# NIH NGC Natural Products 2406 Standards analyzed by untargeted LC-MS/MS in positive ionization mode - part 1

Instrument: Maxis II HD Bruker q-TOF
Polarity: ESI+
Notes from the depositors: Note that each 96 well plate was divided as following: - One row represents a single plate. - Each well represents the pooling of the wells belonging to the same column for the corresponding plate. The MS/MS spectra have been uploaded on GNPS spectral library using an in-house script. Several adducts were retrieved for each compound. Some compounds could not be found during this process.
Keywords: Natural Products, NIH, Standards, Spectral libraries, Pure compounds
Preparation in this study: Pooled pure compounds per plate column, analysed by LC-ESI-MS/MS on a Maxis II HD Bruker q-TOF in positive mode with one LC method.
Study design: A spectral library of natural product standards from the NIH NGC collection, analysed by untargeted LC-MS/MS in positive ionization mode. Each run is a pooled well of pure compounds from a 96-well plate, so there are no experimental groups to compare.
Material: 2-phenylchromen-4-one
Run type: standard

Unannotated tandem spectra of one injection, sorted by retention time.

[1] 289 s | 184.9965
[153.9589 [100]; 156.9445 [42]; 166.9391 [21]; 153.9355 [15]; 102.9467 [13]; 108.9276 [13]; 162.9458 [12]; 180.9276 [10]; 155.9607 [9]; 110.9574 [9]; 72.9570 [8]; 154.9320 [8]; 79.0175 [7]; 154.9925 [7]]

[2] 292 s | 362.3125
[284.2943 [100]; 79.0204 [44]; 285.2999 [16]; 88.0761 [4]; 102.0955 [4]; 153.9565 [4]; 116.1044 [3]; 235.9256 [3]]

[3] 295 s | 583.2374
[247.0964 [100]; 337.1436 [33]; 233.0804 [22]; 248.1008 [14]; 229.0854 [11]; 205.0484 [8]; 338.1476 [5]]

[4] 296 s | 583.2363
[247.0973 [100]; 233.0807 [29]; 337.1459 [29]; 229.0858 [15]; 248.0986 [13]; 205.0500 [8]; 205.0877 [7]; 179.0334 [6]; 187.0399 [6]; 187.0751 [4]; 295.1313 [4]]

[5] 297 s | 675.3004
[337.1436 [100]; 233.0805 [100]; 338.1465 [22]; 675.2935 [10]; 341.0319 [9]; 234.0853 [8]; 283.0953 [7]; 179.0334 [6]; 131.0493 [6]; 251.0946 [5]; 245.0802 [4]; 427.0789 [4]; 587.2081 [4]; 619.2332 [4]]

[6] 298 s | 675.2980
[233.0825 [100]; 337.1449 [62]; 338.1479 [12]; 234.0838 [9]; 251.0942 [7]; 191.0327 [7]; 233.0459 [7]; 341.0272 [7]; 137.0968 [7]; 675.2999 [5]; 245.0872 [5]; 323.0172 [4]; 145.1017 [4]; 445.1024 [3]]

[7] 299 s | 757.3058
[285.1143 [100]; 337.1448 [45]; 757.3069 [39]; 233.0814 [39]; 251.0925 [16]; 286.1182 [16]; 421.1686 [15]; 683.2274 [9]; 338.1480 [8]; 579.1657 [7]; 234.0854 [6]; 684.2253 [5]; 431.1497 [4]; 339.0527 [4]]

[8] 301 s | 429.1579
[247.0978 [100]; 229.0907 [27]; 187.0421 [16]; 235.1001 [14]; 121.0644 [9]; 159.0841 [7]; 205.0500 [6]; 91.0519 [6]; 220.0765 [5]; 137.9351 [5]; 212.0813 [4]; 248.1081 [4]; 272.8344 [4]; 195.0668 [4]]

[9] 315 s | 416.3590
[79.0204 [100]; 338.3428 [76]; 321.3162 [24]; 339.3448 [23]; 303.3034 [10]; 149.1355 [9]; 156.1389 [7]; 114.0900 [7]; 198.1864 [6]; 304.3059 [6]; 268.2646 [5]; 205.2026 [5]; 135.1168 [5]; 128.1047 [5]]

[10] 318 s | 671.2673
[231.0647 [100]; 335.1286 [95]; 249.0764 [17]; 233.0815 [16]; 336.1324 [14]; 337.1443 [11]; 189.0181 [10]; 232.0700 [7]; 189.0554 [7]; 135.0799 [6]; 213.0536 [6]; 250.0811 [5]; 207.0303 [3]]

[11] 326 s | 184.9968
[153.9606 [100]; 137.9324 [39]; 156.9476 [38]; 78.0090 [22]; 166.9444 [21]; 139.9263 [21]; 133.9935 [14]; 90.9694 [13]; 93.9577 [12]; 170.9647 [12]; 154.9945 [11]; 92.9511 [11]; 176.9346 [10]; 141.9228 [10]]

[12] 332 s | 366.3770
[284.2941 [100]; 366.3815 [78]; 285.2932 [52]; 302.8765 [26]; 228.2315 [15]; 189.1642 [12]; 227.8791 [12]; 153.9593 [11]; 301.8729 [10]; 333.0215 [9]; 323.0058 [8]; 155.9588 [8]; 264.0564 [8]; 224.0472 [8]]

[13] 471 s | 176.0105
[95.0105 [100]; 104.0158 [50]; 116.0074 [34]; 86.0045 [31]; 125.0125 [19]; 146.0098 [19]; 86.9939 [11]; 96.0013 [11]; 105.0135 [4]; 118.0028 [4]]

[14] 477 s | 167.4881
[102.0006 [100]; 100.0029 [60]; 109.0122 [48]; 120.9818 [46]; 108.0169 [41]; 79.0049 [25]; 100.9934 [24]; 87.0241 [22]; 110.0171 [20]; 88.0105 [20]; 138.9865 [17]; 157.9802 [16]; 155.0352 [15]; 153.9658 [13]]

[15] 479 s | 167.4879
[100.0018 [100]; 102.0002 [96]; 108.0178 [38]; 100.9949 [37]; 110.0096 [32]; 88.0152 [20]; 109.0065 [17]; 92.0088 [16]; 102.9717 [15]; 138.0243 [13]; 120.9815 [12]; 111.0058 [12]; 117.0210 [12]; 78.0140 [12]]

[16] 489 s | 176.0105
[95.0101 [100]; 86.0032 [45]; 104.0143 [40]; 116.0068 [26]; 118.0014 [14]; 146.0088 [10]; 96.0012 [7]; 79.0233 [6]; 108.9955 [5]; 86.9950 [5]; 134.9804 [5]; 77.9967 [4]; 88.9917 [4]; 118.9933 [4]]

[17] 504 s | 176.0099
[95.0082 [100]; 104.0128 [83]; 116.0057 [68]; 86.0044 [41]; 86.9924 [30]; 117.0046 [23]; 95.9919 [13]; 103.9900 [13]; 77.0029 [13]; 137.0045 [12]; 80.0615 [11]; 120.9628 [10]; 97.0041 [10]; 96.0076 [10]]
